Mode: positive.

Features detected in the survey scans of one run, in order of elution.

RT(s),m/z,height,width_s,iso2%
272,165.129,5.2e1,3,-
273,440.108,1.2e2,2,-
273,207.140,1.5e2,4,-
274,154.988,4.1e1,6,-
276,528.046,8.8e1,4,-
276,674.102,7.1e1,3,-
276,528.055,7.6e1,4,-
279,503.181,5.7e1,3,-
279,172.136,3.7e1,5,-
280,219.099,6.0e1,4,-
281,158.004,1.1e2,62,-
282,784.293,3.5e1,3,-
283,154.993,4.2e1,6,-
285,186.958,8.3e1,40,-
286,186.956,9.4e1,9,-
287,355.112,7.7e1,6,-
287,325.105,4.4e1,6,-
288,441.125,3.8e1,3,-
289,154.991,3.9e1,5,-
290,102.014,5.0e1,27,-
291,365.042,1.2e2,3,-
292,1083.140,3.5e1,4,-
292,1414.196,1.5e2,4,-
292,379.039,1.5e2,4,-
292,392.036,1.5e2,5,-
292,682.148,1.3e2,3,-
292,1413.206,9.8e1,3,-
292,738.068,8.9e1,7,-
292,547.135,8.3e1,3,-
292,355.062,7.8e1,3,-
292,226.083,6.5e1,4,-
292,664.111,5.4e1,4,-
292,1378.311,4.7e1,3,-
292,708.099,3.7e1,3,-
292,1143.167,3.6e1,4,-
293,1019.193,1.6e2,3,-
293,383.105,1.5e2,4,-
293,719.093,1.4e2,4,-
293,1073.135,1.4e2,4,-
293,700.145,1.4e2,4,-
293,363.063,1.3e2,4,-
293,1021.205,1.3e2,3,-
293,512.196,1.2e2,3,-
293,503.105,1.1e2,4,-
293,531.101,1.1e2,5,-
293,665.118,1.0e2,4,-
293,331.117,1.0e2,3,-
293,373.072,9.7e1,4,-
293,695.128,8.5e1,3,-
293,739.060,7.4e1,3,-
293,391.060,6.8e1,5,-
293,413.010,6.6e1,5,-
293,696.145,6.4e1,3,-
293,327.066,6.3e1,4,-
293,885.177,6.2e1,3,-
293,1400.182,6.1e1,4,-
293,1043.172,5.1e1,3,-
293,601.050,4.9e1,4,-
293,713.121,4.7e1,4,-
293,878.119,4.1e1,3,-
293,776.068,4.0e1,2,-
293,532.112,3.7e1,3,-
293,1059.121,1.3e2,3,42
293,1048.163,7.8e1,3,-
293,369.090,7.4e1,4,-
293,317.098,5.0e1,3,-
293,664.103,4.8e1,4,-
293,1044.160,4.4e1,4,-
293,1071.124,4.3e1,4,-
293,396.014,3.7e1,5,-
293,546.121,3.7e1,3,-
293,275.054,3.7e1,2,-
293,711.128,3.6e1,5,-
294,513.087,1.3e2,5,-
294,147.044,4.4e1,4,-
294,809.294,3.6e1,4,-
294,813.125,1.3e2,3,-
295,464.207,6.1e1,3,-
295,335.154,5.2e1,6,-
295,457.101,5.1e1,4,-
296,561.143,8.2e1,3,-
296,251.183,4.9e1,4,-
297,890.065,3.8e1,2,-
297,416.137,3.4e1,4,-
297,679.125,8.9e1,3,-
297,372.126,8.3e1,4,-
297,529.019,7.3e1,3,-
297,342.080,6.8e1,4,-
297,327.070,5.7e1,4,-
297,437.014,4.8e1,5,-
297,386.136,4.6e1,5,-
297,1129.057,4.2e1,3,-
297,680.143,4.2e1,4,-
297,695.111,3.6e1,3,-
298,365.039,1.5e2,8,-
298,359.114,1.5e2,5,-
298,207.418,9.8e1,3,-
298,1046.169,8.2e1,3,-
298,209.073,7.4e1,6,-
298,739.065,6.8e1,3,-
298,732.064,5.0e1,3,-
298,323.061,4.9e1,4,-
298,1128.034,4.2e1,4,-
298,1059.121,4.1e1,3,-
298,339.066,1.2e2,6,-
298,229.976,7.5e1,9,-
298,733.058,6.9e1,4,-
300,114.037,1.4e2,3,-
301,154.985,4.1e1,6,-
302,176.109,3.4e1,3,-
304,538.210,3.5e1,2,-
304,182.191,1.5e2,4,-
306,335.055,6.4e1,5,-
306,559.184,6.1e1,4,-
306,154.989,4.2e1,7,-
306,111.983,3.5e1,15,-
306,541.183,3.5e1,5,-
306,207.139,4.6e1,3,-
306,576.209,3.7e1,3,-
306,317.050,3.5e1,4,-
309,182.978,4.1e1,11,-
311,237.112,1.0e2,3,-
312,222.099,8.3e1,3,-
312,518.026,3.3e1,3,-
312,384.147,5.0e1,2,-
312,188.112,4.5e1,4,-
312,400.140,4.5e1,4,-
313,154.991,4.1e1,11,-
316,472.152,3.7e1,5,-
317,186.958,9.1e1,29,-
318,102.014,4.6e1,35,-
318,154.984,4.5e1,5,-
319,747.306,5.5e1,5,-
319,487.115,4.9e1,3,-
319,128.952,7.4e1,25,-
320,823.316,4.2e1,4,-
320,799.275,3.6e1,4,-
321,839.309,7.8e1,3,-
325,624.209,8.9e1,4,-
325,559.144,6.3e1,4,-
325,557.150,4.6e1,4,-
325,631.130,4.1e1,4,-
325,207.066,1.2e2,5,-
325,610.194,7.2e1,4,-
325,692.085,4.4e1,3,-
325,1216.362,3.9e1,3,-
325,687.111,3.6e1,3,-
326,154.986,5.1e1,9,-
326,638.225,4.5e1,4,-
329,154.991,4.1e1,6,-
333,647.101,3.8e1,3,-
334,182.974,4.8e1,8,-
335,154.992,4.5e1,4,-
340,102.015,5.7e1,29,-
341,575.160,1.0e2,10,-
342,576.172,3.8e1,9,-
342,202.126,3.9e1,4,-
343,207.158,4.3e1,5,-
343,154.992,4.7e1,6,-
344,207.066,1.5e2,5,-
344,351.105,9.5e1,5,-
344,646.086,7.8e1,5,-
344,647.095,6.7e1,5,-
344,624.216,4.3e1,2,-
344,182.975,3.9e1,4,-
345,617.133,7.0e1,5,-
345,111.984,3.5e1,6,-
345,615.157,5.6e1,2,-
345,441.039,3.7e1,6,-
346,809.297,9.2e1,5,19
346,603.263,3.6e1,4,-
347,309.226,5.1e1,9,-
349,111.981,4.0e1,10,-
351,154.992,4.2e1,4,-
354,451.073,6.9e1,5,-
354,252.109,6.8e1,6,-
354,236.115,1.2e2,6,-
354,398.159,7.8e1,6,-
354,532.036,5.3e1,4,60
355,414.155,6.6e1,5,-
355,202.128,5.1e1,6,-
356,186.961,8.2e1,6,-
358,635.258,4.3e1,5,-
358,369.113,3.6e1,3,-
359,355.115,4.8e1,6,-
360,575.168,4.2e1,10,-
361,325.105,5.6e1,6,-
362,182.976,4.6e1,14,-
362,575.156,4.3e1,4,-
362,130.009,7.4e1,74,-
362,102.015,6.0e1,25,-
362,369.109,4.1e1,6,-
363,111.987,3.5e1,9,-
364,110.017,4.2e1,5,-
364,575.166,3.9e1,4,-
368,182.982,3.5e1,6,-
369,543.200,5.5e1,7,-
370,575.162,1.2e2,13,-
370,576.161,4.1e1,9,-
370,143.041,3.8e1,15,-
373,207.065,4.9e1,3,-
380,596.108,6.0e1,4,-
380,182.975,4.5e1,5,-
381,102.017,5.0e1,4,-
381,525.185,9.8e1,6,-
382,191.143,5.0e1,4,-
383,159.969,3.6e1,18,-
385,146.065,3.9e1,7,-
385,111.984,3.8e1,4,-
388,182.975,4.1e1,4,-
391,111.984,4.0e1,4,-
392,154.990,6.1e1,18,-
392,102.014,5.6e1,63,-
409,111.984,4.7e1,18,-
418,111.983,4.4e1,7,-
422,186.960,9.2e1,4,-
423,182.978,4.0e1,3,-
429,141.961,8.6e1,121,-
429,102.017,5.3e1,8,-
430,130.968,1.2e2,292,-
430,111.983,5.1e1,16,-
431,154.991,5.9e1,49,-
433,182.981,4.5e1,5,-
437,186.958,9.8e1,26,-
437,154.987,5.3e1,4,-
439,226.182,8.1e1,4,-
440,169.978,4.0e1,3,-
441,186.958,1.1e2,7,-
441,226.178,4.8e1,4,-
442,141.963,7.3e1,4,-
443,182.977,4.4e1,4,-
445,111.984,4.8e1,32,-
452,154.992,5.2e1,6,-
455,102.017,4.5e1,13,-
455,115.966,3.5e1,37,-
455,156.967,3.4e1,12,-
456,159.967,3.8e1,9,-
458,158.004,1.2e2,451,-
459,159.963,3.5e1,5,-
462,128.953,1.0e2,190,-
462,102.014,5.3e1,23,-
463,159.967,3.9e1,8,-
465,169.980,3.8e1,11,-
465,182.977,4.5e1,7,-
466,154.994,5.1e1,9,-
468,154.989,5.5e1,9,-
479,518.102,5.3e1,5,-
479,335.054,3.5e1,5,-
481,182.975,4.3e1,8,-
485,111.985,4.5e1,22,-
489,143.043,3.5e1,16,-
491,154.990,5.3e1,8,-
492,102.014,4.6e1,24,-
494,228.196,1.1e2,16,-
495,130.009,9.2e1,292,-
499,154.989,4.9e1,6,-
506,184.984,3.7e1,9,-
509,186.958,1.1e2,79,-
517,154.990,6.8e1,33,-
519,111.986,4.9e1,30,-
523,128.953,8.9e1,90,-
525,102.015,4.5e1,20,-
526,186.957,1.1e2,8,-
528,159.968,3.6e1,28,-
529,141.962,8.1e1,57,-
533,111.986,4.4e1,6,-
533,169.980,3.6e1,37,-
535,156.969,3.4e1,10,-
537,488.262,4.9e1,4,-
537,455.215,3.9e1,8,-
538,121.066,1.3e2,10,-
538,267.122,1.3e2,11,-
538,466.213,1.1e2,11,-
538,486.088,1.0e2,8,-
538,791.353,9.6e1,6,-
538,432.230,1.3e2,26,-
538,369.168,6.5e1,7,-
538,487.096,5.3e1,5,-
538,489.225,3.8e1,4,-
539,409.156,8.8e1,19,-
539,281.101,7.2e1,13,-
539,425.130,7.4e1,12,-
541,102.014,3.8e1,7,-
544,419.222,9.5e1,9,-
544,405.201,4.7e1,10,-
547,475.242,4.1e1,10,-
548,419.216,7.8e1,17,-
549,267.124,7.6e1,13,-
549,182.976,4.6e1,9,-
551,281.099,4.5e1,14,-
551,184.990,3.4e1,5,-
552,111.985,3.9e1,32,-
554,486.088,5.1e1,10,-
555,102.014,4.5e1,47,-
556,409.155,5.3e1,7,-
556,425.127,4.9e1,9,-
556,433.233,3.5e1,4,-
557,288.286,5.4e1,19,-
557,790.359,4.2e1,5,-
559,466.214,4.2e1,6,-
560,169.980,3.4e1,40,-
561,242.284,6.1e1,9,-
565,186.958,1.0e2,38,-
567,139.990,4.2e1,53,-
568,154.990,6.2e1,40,-
572,242.284,4.9e1,10,-
573,111.986,3.5e1,5,-
574,111.982,3.9e1,16,-
574,186.959,1.1e2,45,-
582,141.964,6.8e1,7,-
582,184.983,3.6e1,8,-
591,102.020,4.4e1,4,-
592,154.994,4.4e1,6,-
595,111.986,3.6e1,10,-
595,141.961,7.2e1,25,-
598,182.980,4.3e1,6,-
602,102.013,3.6e1,8,-
604,346.290,7.6e1,23,-
607,191.179,3.6e1,10,-
609,184.983,3.5e1,4,-
611,182.971,5.2e1,7,-
613,130.968,9.8e1,62,-
613,149.953,3.5e1,18,-
613,390.313,4.5e1,8,-
613,376.297,3.7e1,6,-
615,184.985,4.2e1,14,-
616,141.960,6.3e1,23,-
617,390.312,4.3e1,8,-
621,141.963,6.9e1,9,-
621,186.958,9.1e1,11,-
623,390.317,4.8e1,4,-
624,354.280,4.4e1,15,-
624,102.016,3.8e1,8,-
626,110.019,7.2e1,364,-
629,390.315,3.9e1,8,-
629,182.982,3.8e1,4,-
631,154.986,5.3e1,7,-
632,184.983,4.7e1,9,-
633,141.961,6.7e1,11,-
637,154.988,5.0e1,6,-
639,182.973,4.7e1,3,-
642,141.965,7.6e1,4,-
643,154.986,4.8e1,7,-
644,186.959,9.8e1,37,-
661,128.951,4.9e1,9,-
662,130.012,6.3e1,6,-
663,184.987,4.5e1,25,-
664,139.989,4.9e1,50,-
665,182.975,5.3e1,11,-
667,149.953,3.4e1,6,-
668,186.959,8.4e1,8,-
669,154.990,4.7e1,15,-
673,111.521,3.5e1,75,-
675,186.961,7.4e1,10,-
675,130.009,6.9e1,82,-
676,184.987,4.6e1,12,-
677,186.957,7.7e1,12,-
682,139.990,5.1e1,16,-
685,335.276,3.9e1,11,-
686,335.276,3.9e1,11,-
690,154.994,3.6e1,6,-
691,139.989,5.9e1,18,-
694,186.961,7.7e1,10,-
694,335.274,4.4e1,6,-
694,182.981,4.3e1,5,-
694,141.963,6.5e1,6,-
698,186.960,8.3e1,7,-
698,335.281,3.5e1,4,-
699,182.974,4.6e1,7,-
706,186.965,9.0e1,7,-
709,454.366,4.5e1,6,-
709,128.955,3.8e1,5,-
709,542.413,3.7e1,11,-
711,528.395,1.0e2,11,-
713,186.961,6.5e1,8,-
713,616.450,4.5e1,13,-
714,485.381,3.9e1,11,-
715,396.320,5.1e1,6,-
715,467.353,3.3e1,9,-
716,396.326,5.4e1,12,-
717,529.405,3.7e1,3,-
717,410.341,6.1e1,11,-
718,335.272,7.0e1,18,-
718,498.388,6.6e1,10,-
718,660.464,3.4e1,5,-
718,467.348,3.4e1,8,-
718,366.318,6.4e1,10,-
719,379.302,5.4e1,12,-
719,149.954,4.1e1,23,-
720,141.962,6.8e1,9,-
720,370.290,4.3e1,7,-
720,143.963,3.9e1,15,-
721,335.277,7.7e1,16,-
721,366.322,6.1e1,2,-
721,542.415,5.0e1,6,-
723,379.295,5.9e1,6,-
723,485.372,5.1e1,10,-
724,396.326,7.6e1,7,-
725,143.960,3.9e1,7,-
726,186.962,6.3e1,8,-
